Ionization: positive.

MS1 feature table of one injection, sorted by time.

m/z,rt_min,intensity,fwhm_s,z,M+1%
889.463,13.50,5.1e1,16,2,80
706.285,13.50,5.1e1,10,-,-
573.394,13.50,4.1e1,10,1,55
542.392,13.50,1.2e2,20,-,-
905.489,13.50,1.0e2,20,1,56
900.537,13.50,7.7e1,16,-,-
687.276,13.50,7.5e1,5,1,58
631.413,13.50,5.3e1,7,-,-
761.482,13.50,4.3e1,5,-,-
433.202,13.50,4.2e1,8,-,-
605.281,13.51,4.8e1,8,-,-
596.410,13.52,7.7e1,5,-,-
724.454,13.53,1.4e2,4,-,-
712.293,13.53,4.2e1,4,-,-
829.463,13.53,4.1e1,5,-,-
653.261,13.53,3.4e1,7,-,-
703.449,13.54,5.6e1,7,-,-
710.446,13.55,1.4e2,19,1,45
817.422,13.55,9.5e1,14,-,-
600.419,13.55,8.3e1,18,-,-
785.331,13.55,6.8e1,6,-,-
801.478,13.55,5.3e1,8,-,-
472.209,13.55,5.2e1,18,-,-
283.063,13.55,5.1e1,4,-,-
691.295,13.55,5.1e1,5,-,-
742.470,13.55,4.6e1,8,-,-
864.514,13.55,4.2e1,5,-,-
752.525,13.55,3.7e1,4,-,-
794.424,13.56,1.2e2,6,-,-
660.443,13.56,6.5e1,6,-,-
676.420,13.56,6.5e1,7,-,-
711.446,13.56,6.4e1,19,-,-
787.318,13.56,5.5e1,8,-,-
677.419,13.56,4.8e1,9,-,-
879.458,13.56,4.5e1,8,-,-
830.468,13.56,4.3e1,4,-,-
731.380,13.56,1.5e2,17,-,-
376.164,13.56,1.5e2,18,2,45
375.667,13.56,1.3e2,18,-,-
738.481,13.56,1.1e2,16,-,-
885.574,13.56,8.1e1,15,-,-
721.873,13.56,7.6e1,16,2,134
751.337,13.56,5.8e1,12,-,-
447.265,13.56,5.3e1,5,-,-
750.340,13.56,5.1e1,7,-,-
867.459,13.56,4.9e1,6,-,-
790.337,13.56,3.8e1,9,-,-
281.068,13.57,1.1e2,5,-,-
797.357,13.57,7.3e1,7,1,54
789.344,13.57,6.1e1,12,-,-
601.425,13.57,5.3e1,7,-,-
688.276,13.57,3.8e1,6,-,-
606.253,13.58,5.7e1,5,-,-
381.250,13.58,3.6e1,8,-,-
724.458,13.59,1.4e2,20,1,59
641.287,13.59,1.0e2,43,-,-
487.315,13.59,5.9e1,7,-,-
609.282,13.59,5.9e1,7,-,-
795.921,13.59,5.6e1,10,-,-
802.465,13.59,3.5e1,3,-,-
675.411,13.60,1.5e2,18,1,41
749.344,13.60,8.9e1,19,-,-
845.509,13.60,6.9e1,13,1,55
647.442,13.60,6.4e1,8,-,-
281.172,13.60,4.7e1,8,-,-
699.425,13.60,4.5e1,8,-,-
722.876,13.60,3.8e1,14,-,-
863.497,13.61,1.5e2,17,-,-
281.064,13.61,1.2e2,14,-,-
939.583,13.61,7.9e1,8,-,-
307.223,13.61,5.5e1,15,-,-
752.514,13.61,5.5e1,7,-,-
890.454,13.61,5.3e1,7,-,-
706.289,13.61,4.2e1,13,-,-
383.256,13.61,3.9e1,17,-,-
884.570,13.61,1.4e2,14,-,-
629.437,13.61,1.1e2,24,-,-
515.361,13.61,9.9e1,9,-,-
785.320,13.61,5.4e1,11,-,-
643.451,13.61,4.0e1,9,-,-
831.484,13.62,6.4e1,12,-,-
442.206,13.62,4.4e1,16,-,-
781.381,13.62,3.6e1,4,-,-
618.417,13.62,3.6e1,8,-,-
870.555,13.63,1.2e2,13,1,54
608.259,13.63,1.2e2,14,-,-
631.397,13.63,9.9e1,7,-,-
859.512,13.63,7.0e1,4,-,-
842.518,13.63,6.8e1,6,-,-
655.451,13.63,6.2e1,9,-,-
739.474,13.63,5.4e1,4,-,-
816.913,13.63,5.0e1,7,1,71
799.332,13.63,4.5e1,5,-,-
932.416,13.63,3.9e1,6,1,88
441.704,13.63,3.8e1,9,-,-
995.367,13.63,3.6e1,8,-,-
381.159,13.63,3.6e1,8,-,-
794.439,13.64,1.1e2,5,-,-
673.458,13.64,7.8e1,6,-,-
848.487,13.64,7.1e1,8,-,-
